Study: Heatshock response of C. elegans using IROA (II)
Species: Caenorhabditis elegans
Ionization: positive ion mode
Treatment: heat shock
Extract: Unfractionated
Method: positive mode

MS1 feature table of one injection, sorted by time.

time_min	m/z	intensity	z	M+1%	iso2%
9.12	413.2494	3.1e6	1	38	-
9.12	426.2929	3.0e6	-	-	-
9.12	240.2321	2.9e6	-	-	-
9.12	252.2724	2.8e6	-	-	-
9.12	255.2824	2.4e6	-	-	-
9.12	425.2895	2.2e6	-	-	-
9.12	241.2354	1.8e6	-	-	-
9.12	272.1225	1.7e6	-	-	-
9.12	251.2690	1.5e6	-	-	-
9.12	453.2819	1.4e6	-	-	-
9.12	424.2860	1.4e6	-	-	-
9.12	250.2657	9.9e5	-	-	-
9.12	423.2833	9.0e5	-	-	-
9.12	325.6343	8.9e5	-	-	-
9.12	242.2387	8.3e5	-	-	-
9.12	326.1360	7.1e5	-	-	-
9.12	326.6376	6.9e5	-	-	-
9.12	631.3785	6.9e5	-	-	-
9.12	249.2624	6.8e5	-	-	-
9.12	450.2812	6.5e5	-	-	-
9.12	213.0911	6.3e5	-	-	-
9.12	338.1760	6.2e5	-	-	-
9.12	656.3707	6.1e5	-	-	-
9.12	337.1727	5.6e5	-	-	-
9.14	613.3181	6.5e6	-	-	-
9.14	278.2478	5.3e6	-	-	-
9.14	612.3148	5.1e6	-	-	-
9.14	636.3951	5.0e6	-	-	-
9.14	637.3984	4.9e6	-	-	-
9.14	279.2511	4.5e6	-	-	-
9.14	614.3214	4.2e6	1	49	14
9.14	635.3917	4.0e6	-	-	-
9.14	638.4018	3.8e6	1	48	-
9.14	295.3047	3.7e6	-	-	-
9.14	294.3013	3.5e6	-	-	-
9.14	296.3081	3.1e6	-	-	-
9.14	451.2650	2.7e6	1	29	-
9.14	450.2616	2.7e6	-	-	-
9.14	293.2979	2.5e6	-	-	-
9.14	185.1537	2.4e6	-	-	-
9.14	280.2545	2.3e6	-	-	-
9.14	633.3851	2.0e6	-	-	-
9.14	469.3250	2.0e6	-	-	-
9.14	470.3281	1.9e6	-	-	-
9.14	242.2114	1.7e6	-	-	-
9.14	255.1591	1.5e6	-	-	-
9.14	468.3224	1.5e6	-	-	-
9.14	292.2945	1.5e6	-	-	-
9.14	167.1431	1.5e6	-	-	-
9.14	471.3314	1.2e6	-	-	-
9.14	632.3820	1.1e6	-	-	-
9.14	467.3196	1.1e6	-	-	-
9.14	281.2578	7.9e5	-	-	-
9.14	337.6745	7.2e5	-	-	-
9.14	291.2911	7.1e5	-	-	-
9.14	463.2845	7.0e5	-	-	-
9.14	270.2427	6.2e5	-	-	-
9.14	465.2917	6.0e5	-	-	-
9.14	447.2311	5.8e5	-	-	-
9.14	466.3166	5.7e5	-	-	-
9.16	442.3062	7.7e6	-	-	-
9.16	441.3029	7.6e6	-	-	-
9.16	424.2459	7.4e6	-	-	-
9.16	443.3096	6.4e6	-	-	-
9.16	425.2493	6.1e6	1	46	16
9.16	252.2321	5.4e6	-	-	-
9.16	440.2996	5.1e6	-	-	-
9.16	267.2824	4.8e6	-	-	-
9.16	268.2858	4.7e6	-	-	-
9.16	266.2791	3.9e6	-	-	-
9.16	253.2354	3.4e6	-	-	-
9.16	439.2961	2.7e6	-	-	-
9.16	254.2388	2.3e6	-	-	-
9.16	265.2758	2.1e6	-	-	-
9.16	429.2628	1.8e6	-	-	-
9.16	438.2927	1.6e6	-	-	-
9.16	264.2724	1.1e6	-	-	-
9.16	437.2895	9.4e5	-	-	-
9.16	464.2884	8.9e5	-	-	-
9.16	428.2592	8.9e5	-	-	-
9.16	430.2661	8.9e5	-	-	-
9.16	432.2726	7.9e5	-	-	-
9.16	255.2422	7.8e5	-	-	-
9.16	446.2278	7.8e5	-	-	-
9.16	433.2759	6.7e5	-	-	-
9.16	436.2859	5.7e5	-	-	-
9.18	623.3918	8.2e6	-	-	-
9.18	267.2511	8.0e6	-	-	-
9.18	625.3984	7.4e6	1	53	-
9.18	282.3014	7.0e6	-	-	-
9.18	622.3884	6.4e6	-	-	-
9.18	439.2650	5.9e6	1	46	15
9.18	438.2616	5.9e6	-	-	-
9.18	281.2981	5.5e6	-	-	-
9.18	283.3048	5.4e6	-	-	-
9.18	457.3252	4.3e6	-	-	-
9.18	621.3851	4.2e6	-	-	-
9.18	268.2544	3.7e6	-	-	-
9.18	456.3220	3.7e6	-	-	-
9.18	280.2947	3.4e6	-	-	-
9.18	458.3286	3.2e6	-	-	-
9.18	223.1693	3.1e6	-	-	-
9.18	455.3186	2.7e6	-	-	-
9.18	293.1088	2.5e6	-	-	-
9.18	620.3818	2.4e6	-	-	-
9.18	623.3002	2.0e6	-	-	-
9.18	454.3154	1.6e6	-	-	-
9.18	216.1959	1.5e6	-	-	-
9.18	279.2914	1.5e6	-	-	-
9.18	624.3035	1.4e6	1	42	-
9.18	645.3738	1.4e6	-	-	-
9.18	619.3786	1.4e6	-	-	-
9.18	269.2577	1.2e6	1	28	-
9.18	646.3770	1.2e6	-	-	-
9.18	331.6744	1.1e6	-	-	-
9.18	647.3805	1.1e6	1	59	-
9.18	644.3704	8.9e5	-	-	-
9.18	453.3120	7.7e5	-	-	-
9.18	618.3750	7.3e5	-	-	-
9.18	637.3188	6.8e5	-	-	-
9.18	339.6606	6.6e5	-	-	-
9.18	278.2880	6.3e5	-	-	-
9.18	340.1625	6.1e5	-	-	-
9.18	643.3671	5.9e5	-	-	-
9.20	262.1778	7.7e6	1	14	-
9.20	320.1360	1.9e6	2	63	-
9.20	622.2969	1.6e6	-	-	-
9.20	319.6343	1.4e6	-	-	-
9.20	328.1220	1.1e6	-	-	-
9.20	331.1729	9.7e5	-	-	-
9.20	332.1763	8.4e5	2	64	-
9.20	339.1589	6.3e5	-	-	-
9.21	327.6203	8.5e5	-	-	-
9.21	559.3228	8.1e5	-	-	-
9.21	328.6236	8.0e5	2	55	-
9.21	330.6711	7.8e5	-	-	-
9.21	558.3198	6.8e5	-	-	-
9.21	330.1696	5.9e5	-	-	-
9.21	560.3259	5.5e5	-	-	-
9.23	239.1642	1.8e6	-	-	-
9.23	577.3337	1.0e6	-	-	-
9.23	249.0659	7.8e5	-	-	-
9.25	109.1013	3.0e6	-	-	-
9.25	127.1118	2.1e6	-	-	-
9.25	269.2111	1.4e6	-	-	-
9.25	309.2038	7.6e5	-	-	-
9.27	250.1777	2.0e6	1	15	-
9.27	195.1745	1.7e6	-	-	-
9.27	177.1639	1.2e6	-	-	-
9.27	553.3333	8.1e5	-	-	-
9.29	272.2220	3.0e6	-	-	-
9.29	254.2114	1.8e6	-	-	-
9.29	294.2040	1.3e6	-	-	-
9.29	234.1489	7.2e5	-	-	-
9.31	183.1381	2.3e6	-	-	-
9.31	425.1570	2.1e6	-	-	-
9.31	249.2061	1.6e6	-	-	-
9.31	215.1643	1.5e6	-	-	-
9.31	216.1676	8.1e5	-	-	-
9.31	271.1880	8.0e5	-	-	-
9.31	184.1413	7.2e5	-	-	-
9.33	241.1692	3.4e6	-	-	-
9.33	304.2845	1.3e6	-	-	-
9.33	181.1588	1.2e6	-	-	-
9.33	589.3182	9.8e5	-	-	-
9.33	254.2477	9.3e5	-	-	-
9.33	588.3149	9.1e5	-	-	-
9.33	590.3217	7.2e5	-	-	-
9.33	255.2510	6.2e5	-	-	-
9.35	125.9863	3.0e6	-	-	-
9.35	255.1591	2.8e6	-	-	-
9.37	303.2181	1.2e6	-	-	-
9.38	177.1638	1.5e6	-	-	-
9.38	302.2147	1.4e6	-	-	-
9.38	553.3332	8.8e5	-	-	-
9.38	332.2967	8.4e5	-	-	-
9.38	332.3156	8.4e5	-	-	-
9.38	317.2651	7.8e5	-	-	-
9.38	315.2586	7.5e5	-	-	-
9.38	316.2617	7.4e5	-	-	-
9.38	552.3299	6.4e5	-	-	-
9.38	554.3367	5.8e5	-	-	-
9.40	89.5067	5.1e6	-	-	-
9.40	140.0683	3.3e6	1	7	-
9.40	135.0805	2.3e6	-	-	-
9.40	200.2374	1.7e6	1	15	-
9.40	403.1752	1.4e6	-	-	-
9.40	193.9738	6.9e5	-	-	-
9.40	180.9899	6.8e5	-	-	-
9.42	209.1536	4.1e6	1	13	-
9.42	425.1570	2.5e6	1	27	-
9.42	185.1537	1.7e6	-	-	-
9.42	283.1176	1.0e6	-	-	-
9.42	364.2247	9.6e5	-	-	-
9.42	181.9883	8.6e5	-	-	-
9.42	151.0353	8.3e5	-	-	-
9.42	381.2818	6.7e5	-	-	-
9.42	365.2283	6.6e5	-	-	-
9.44	262.2012	1.9e6	-	-	-
9.44	167.1431	9.8e5	-	-	-
